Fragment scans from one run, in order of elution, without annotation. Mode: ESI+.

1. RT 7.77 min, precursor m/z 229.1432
[83.113]=4
[111.105]=7
[129.096]=31
[141.142]=4
[147.095]=39
[173.203]=1
[183.101]=2
[185.056]=2
[186.162]=1
[187.120]=2
[193.111]=11
[197.048]=4
[199.124]=1
[201.105]=2
[211.157]=100
[212.111]=1

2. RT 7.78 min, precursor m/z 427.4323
[338.687]=2
[357.439]=4
[393.775]=1
[394.965]=13
[395.690]=100
[413.405]=6

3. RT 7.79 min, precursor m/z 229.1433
[70.080]=1
[71.061]=2
[88.082]=4
[101.093]=3
[111.080]=6
[129.040]=30
[141.149]=4
[147.072]=40
[183.021]=1
[185.069]=2
[186.068]=1
[187.084]=2
[193.059]=13
[197.047]=4
[199.088]=1
[201.072]=2
[211.107]=100

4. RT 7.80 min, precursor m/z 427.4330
[340.151]=77
[393.250]=1
[395.457]=100
[396.097]=82
[413.410]=23
[414.400]=4

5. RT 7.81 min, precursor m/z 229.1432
[71.048]=2
[83.090]=4
[88.108]=3
[101.113]=3
[111.077]=6
[129.058]=32
[141.089]=4
[142.039]=1
[147.051]=40
[173.221]=2
[183.007]=1
[185.031]=2
[187.169]=3
[193.101]=12
[197.020]=3
[201.072]=2
[211.098]=100
[211.802]=4

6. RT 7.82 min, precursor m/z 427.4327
[339.704]=100
[357.441]=7
[395.357]=68
[396.021]=55
[413.406]=8

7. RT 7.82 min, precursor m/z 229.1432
[83.083]=5
[88.122]=3
[101.141]=2
[102.115]=1
[111.088]=6
[129.062]=33
[141.116]=4
[147.043]=43
[173.141]=1
[183.159]=2
[185.074]=2
[187.092]=2
[193.097]=13
[197.022]=3
[201.001]=2
[211.071]=100
[212.994]=1

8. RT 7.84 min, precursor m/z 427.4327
[339.713]=100
[395.439]=87
[396.117]=34
[413.389]=8

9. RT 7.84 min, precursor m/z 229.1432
[70.099]=1
[71.079]=1
[88.120]=5
[101.110]=3
[111.091]=7
[129.059]=35
[141.118]=5
[147.039]=39
[173.225]=1
[183.030]=2
[185.075]=2
[186.150]=1
[187.173]=2
[193.090]=11
[197.061]=4
[201.057]=2
[211.112]=100

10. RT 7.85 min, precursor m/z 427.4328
[271.215]=1
[338.029]=1
[339.378]=80
[339.990]=100
[393.346]=1
[395.385]=86
[395.989]=100
[413.388]=18
[414.114]=1

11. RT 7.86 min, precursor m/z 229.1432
[71.068]=1
[83.118]=4
[101.125]=2
[111.055]=6
[129.051]=31
[141.133]=4
[147.070]=38
[183.138]=1
[185.018]=2
[186.192]=1
[187.120]=1
[193.136]=11
[197.037]=4
[199.032]=1
[201.064]=2
[211.109]=100

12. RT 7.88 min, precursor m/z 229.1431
[88.113]=3
[101.108]=3
[111.094]=7
[129.079]=35
[141.139]=5
[142.119]=1
[145.086]=1
[147.091]=42
[173.207]=1
[183.057]=2
[184.159]=1
[185.049]=2
[186.192]=1
[187.085]=2
[193.119]=11
[197.037]=4
[199.201]=1
[201.105]=2
[210.235]=1
[211.137]=100
[212.116]=1

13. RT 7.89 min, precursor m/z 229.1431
[88.120]=5
[101.115]=3
[111.072]=6
[129.079]=34
[141.099]=4
[142.120]=1
[147.077]=37
[183.125]=2
[185.019]=2
[186.170]=1
[187.201]=3
[193.092]=13
[197.029]=4
[201.093]=2
[211.107]=100

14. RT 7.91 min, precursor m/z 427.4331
[340.110]=34
[395.375]=100
[396.117]=35
[413.386]=12
[414.350]=1

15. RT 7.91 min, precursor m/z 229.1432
[88.120]=4
[101.137]=3
[111.098]=6
[129.083]=35
[141.108]=4
[147.051]=39
[173.168]=1
[183.109]=2
[185.061]=3
[187.161]=2
[193.138]=14
[197.143]=4
[198.191]=1
[201.073]=2
[211.179]=100
[212.125]=1

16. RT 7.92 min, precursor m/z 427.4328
[340.043]=85
[395.394]=79
[396.002]=100
[413.461]=20

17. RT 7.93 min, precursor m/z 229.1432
[83.082]=4
[88.102]=4
[101.110]=2
[111.043]=5
[117.140]=1
[129.039]=34
[147.058]=40
[173.176]=1
[183.025]=2
[184.115]=1
[185.065]=2
[186.148]=1
[187.089]=2
[193.074]=12
[196.979]=4
[199.143]=2
[201.065]=2
[211.101]=100
[212.114]=1

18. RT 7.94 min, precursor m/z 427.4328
[339.718]=100
[395.429]=86
[396.116]=33
[413.414]=9

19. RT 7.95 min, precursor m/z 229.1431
[88.092]=4
[111.104]=6
[117.144]=1
[129.063]=34
[141.175]=5
[147.047]=38
[183.059]=2
[185.186]=2
[186.164]=1
[187.118]=2
[193.115]=12
[197.147]=4
[199.111]=1
[201.086]=3
[211.112]=100

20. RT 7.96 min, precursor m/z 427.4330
[271.269]=2
[340.132]=100
[358.269]=1
[381.239]=1
[393.056]=1
[396.124]=95
[413.398]=33
[414.343]=3

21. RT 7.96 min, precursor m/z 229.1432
[70.082]=1
[71.075]=2
[88.120]=4
[101.088]=2
[111.091]=6
[129.079]=33
[141.096]=4
[142.107]=1
[147.060]=39
[173.125]=1
[183.119]=2
[185.073]=2
[186.166]=1
[187.115]=3
[193.094]=12
[197.080]=4
[199.019]=1
[201.099]=1
[211.113]=100
[212.044]=2

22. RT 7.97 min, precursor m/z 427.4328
[339.711]=95
[357.432]=8
[395.694]=100
[412.918]=1

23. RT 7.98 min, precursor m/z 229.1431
[111.141]=6
[129.092]=34
[141.146]=4
[147.092]=39
[173.147]=1
[183.052]=1
[185.136]=2
[186.191]=1
[187.093]=2
[193.137]=13
[197.043]=4
[199.111]=2
[201.145]=2
[211.159]=100
[212.240]=1

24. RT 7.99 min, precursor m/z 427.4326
[284.056]=3
[298.066]=1
[339.660]=100
[353.662]=1
[357.068]=2
[357.673]=32
[358.769]=7
[394.700]=29
[396.270]=70
[412.895]=2

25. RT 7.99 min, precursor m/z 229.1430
[101.122]=3
[129.101]=32
[141.083]=5
[147.071]=39
[183.034]=2
[185.106]=2
[186.147]=1
[187.076]=1
[193.126]=10
[197.054]=3
[199.069]=1
[201.194]=2
[210.221]=2
[211.147]=100

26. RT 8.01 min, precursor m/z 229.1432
[83.092]=4
[111.097]=7
[129.075]=34
[141.130]=4
[147.084]=35
[169.194]=1
[183.120]=1
[185.063]=2
[186.201]=2
[187.140]=4
[193.099]=12
[197.046]=3
[199.106]=1
[201.060]=2
[211.153]=100
[212.242]=1
[214.133]=1

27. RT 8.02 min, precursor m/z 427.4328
[339.730]=96
[395.715]=100
[413.420]=9

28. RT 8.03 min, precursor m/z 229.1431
[70.083]=1
[88.094]=5
[101.121]=3
[111.124]=8
[117.120]=1
[129.095]=32
[141.105]=5
[142.118]=1
[147.089]=37
[183.092]=2
[185.078]=2
[186.158]=1
[187.228]=2
[193.136]=12
[197.019]=4
[199.053]=2
[201.195]=2
[211.131]=100
[212.091]=1
[214.120]=1

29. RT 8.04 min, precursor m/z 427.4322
[340.136]=41
[393.392]=1
[395.380]=100
[396.143]=42
[413.418]=13
[414.169]=1

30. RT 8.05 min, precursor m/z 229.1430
[71.081]=2
[88.091]=6
[101.119]=2
[111.095]=6
[117.120]=1
[129.071]=35
[141.120]=4
[147.057]=40
[173.084]=1
[183.128]=3
[184.088]=1
[185.058]=3
[186.145]=2
[187.098]=2
[193.114]=12
[197.056]=4
[198.994]=1
[201.120]=2
[211.131]=100
[212.139]=1

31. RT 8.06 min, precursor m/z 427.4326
[339.581]=72
[357.483]=5
[394.898]=13
[395.796]=100
[413.433]=6

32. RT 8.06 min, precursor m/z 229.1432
[83.113]=4
[88.121]=5
[101.131]=2
[111.098]=7
[129.097]=34
[141.119]=5
[142.185]=1
[147.061]=40
[183.137]=2
[185.168]=2
[186.136]=1
[187.126]=2
[193.109]=12
[197.094]=4
[198.107]=1
[199.107]=1
[201.076]=2
[211.127]=100
[212.108]=2

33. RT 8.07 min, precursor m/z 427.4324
[340.158]=58
[395.461]=100
[396.095]=64
[413.412]=19
[414.153]=1

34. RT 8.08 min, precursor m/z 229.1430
[129.075]=33
[141.171]=4
[147.053]=37
[173.133]=1
[183.031]=1
[185.073]=2
[186.151]=2
[187.157]=2
[193.124]=12
[197.120]=3
[199.092]=1
[201.073]=3
[211.135]=100
[212.034]=1

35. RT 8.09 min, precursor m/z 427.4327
[339.420]=64
[340.039]=59
[357.442]=12
[393.446]=1
[395.400]=100
[396.132]=40
[413.373]=13

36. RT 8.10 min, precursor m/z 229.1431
[83.097]=4
[101.137]=2
[111.081]=6
[129.062]=32
[141.088]=4
[147.068]=40
[183.108]=2
[185.098]=2
[186.035]=1
[187.144]=2
[193.114]=12
[197.095]=4
[198.064]=2
[199.115]=1
[201.083]=2
[211.097]=100
[212.059]=1

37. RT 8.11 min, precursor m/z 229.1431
[83.090]=4
[88.103]=4
[101.114]=2
[111.065]=6
[129.050]=31
[141.097]=5
[142.158]=1
[147.068]=37
[183.052]=2
[184.213]=1
[185.047]=3
[186.067]=1
[187.067]=3
[193.097]=11
[196.976]=3
[199.101]=1
[201.154]=3
[211.119]=100
[212.073]=1

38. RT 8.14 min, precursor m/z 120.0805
[73.098]=2
[74.042]=15
[88.054]=1
[89.055]=27
[90.066]=11
[92.075]=3
[93.105]=100
[102.137]=24
[103.100]=62
[104.022]=18
[104.986]=40

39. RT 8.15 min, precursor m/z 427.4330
[338.888]=4
[339.758]=100
[395.426]=87
[396.125]=36
[413.445]=10

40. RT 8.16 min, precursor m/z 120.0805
[60.089]=1
[79.071]=5
[87.035]=1
[87.973]=2
[88.995]=16
[90.072]=6
[91.092]=11
[92.051]=2
[93.074]=100
[102.115]=12
[103.050]=54
[104.011]=11
[104.965]=15

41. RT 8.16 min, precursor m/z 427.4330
[340.187]=27
[394.675]=14
[395.737]=100
[412.871]=1

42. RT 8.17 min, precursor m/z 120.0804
[61.062]=1
[74.097]=4
[89.069]=8
[90.047]=4
[91.077]=12
[93.098]=100
[103.062]=61
[104.047]=3
[105.017]=13
[106.120]=3

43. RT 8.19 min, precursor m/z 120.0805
[79.112]=3
[80.092]=2
[89.046]=13
[90.089]=6
[91.104]=9
[93.091]=100
[102.114]=4
[104.081]=2
[104.979]=6

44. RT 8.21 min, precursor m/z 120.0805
[73.059]=1
[74.091]=4
[88.115]=2
[89.035]=4
[90.046]=4
[93.075]=100
[102.108]=14
[103.089]=65
[104.111]=15

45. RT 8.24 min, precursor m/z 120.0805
[90.090]=3
[92.114]=5
[93.084]=100
[105.046]=7

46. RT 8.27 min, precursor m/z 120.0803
[74.031]=1
[89.091]=6
[90.040]=2
[91.089]=15
[92.116]=5
[93.129]=100
[102.122]=3
[103.141]=58
[105.107]=9
[117.081]=5

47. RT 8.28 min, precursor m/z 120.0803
[79.056]=3
[89.031]=7
[89.965]=2
[91.117]=11
[93.114]=100
[94.133]=6
[103.067]=67
[104.095]=4
[104.986]=3

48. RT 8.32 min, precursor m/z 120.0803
[67.087]=1
[89.044]=3
[90.056]=1
[93.083]=100
[102.118]=5
[103.057]=52
[104.133]=2
[105.069]=9

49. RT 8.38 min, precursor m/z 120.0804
[60.069]=1
[86.999]=1
[88.981]=7
[89.974]=7
[91.104]=15
[92.110]=4
[93.067]=100
[100.038]=1
[104.141]=6
[105.044]=8
[116.998]=1

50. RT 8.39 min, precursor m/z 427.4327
[340.035]=55
[395.460]=100
[396.178]=28
[413.422]=10

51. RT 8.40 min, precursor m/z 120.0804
[77.073]=1
[88.010]=1
[89.017]=8
[90.022]=6
[91.098]=13
[93.122]=100
[104.047]=10
[105.035]=15
[116.880]=2

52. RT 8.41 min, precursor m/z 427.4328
[271.236]=2
[337.863]=1
[340.184]=82
[353.434]=1
[358.234]=1
[381.249]=1
[393.349]=3
[396.129]=100
[412.237]=1
[413.442]=34
[414.183]=2
[415.200]=1

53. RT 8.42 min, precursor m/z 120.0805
[77.062]=3
[78.002]=2
[81.046]=2
[87.055]=1
[88.070]=3
[88.966]=12
[90.093]=10
[91.065]=17
[92.108]=2
[93.029]=100
[94.130]=5
[103.080]=37
[104.028]=12
[105.012]=28
[111.144]=2
[117.140]=6

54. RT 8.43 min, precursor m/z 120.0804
[72.039]=2
[80.916]=1
[88.089]=4
[88.954]=14
[90.036]=12
[92.124]=4
[93.066]=100
[94.126]=3
[103.139]=24
[104.008]=11
[105.053]=24
[106.087]=1
[107.004]=1
[117.044]=1

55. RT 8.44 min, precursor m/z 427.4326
[271.284]=1
[338.015]=1
[340.054]=100
[358.398]=1
[381.346]=1
[396.144]=69
[413.482]=21

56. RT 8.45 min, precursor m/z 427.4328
[340.036]=47
[395.685]=100
[413.401]=9

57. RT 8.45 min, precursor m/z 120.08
[87.029]=2
[89.016]=18
[90.026]=13
[91.047]=14
[93.081]=100
[103.120]=21
[104.023]=15
[104.994]=29
[113.077]=2
[116.992]=3

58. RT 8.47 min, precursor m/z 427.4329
[340.035]=47
[395.710]=100
[413.414]=9

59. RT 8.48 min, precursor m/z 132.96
[87.011]=11
[88.083]=5
[88.928]=100
[89.996]=3
[91.086]=3
[97.067]=2
[101.030]=17
[105.075]=18
[114.130]=1
[115.005]=3

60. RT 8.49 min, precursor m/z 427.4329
[271.224]=2
[340.175]=81
[381.265]=2
[393.145]=1
[396.118]=100
[413.403]=37
[414.226]=2

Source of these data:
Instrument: LTQ Orbitrap Velos (Thermo Scientific)
Run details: run type: pooled QC
Data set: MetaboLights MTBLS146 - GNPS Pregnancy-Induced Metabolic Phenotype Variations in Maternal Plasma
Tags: Homo sapiens
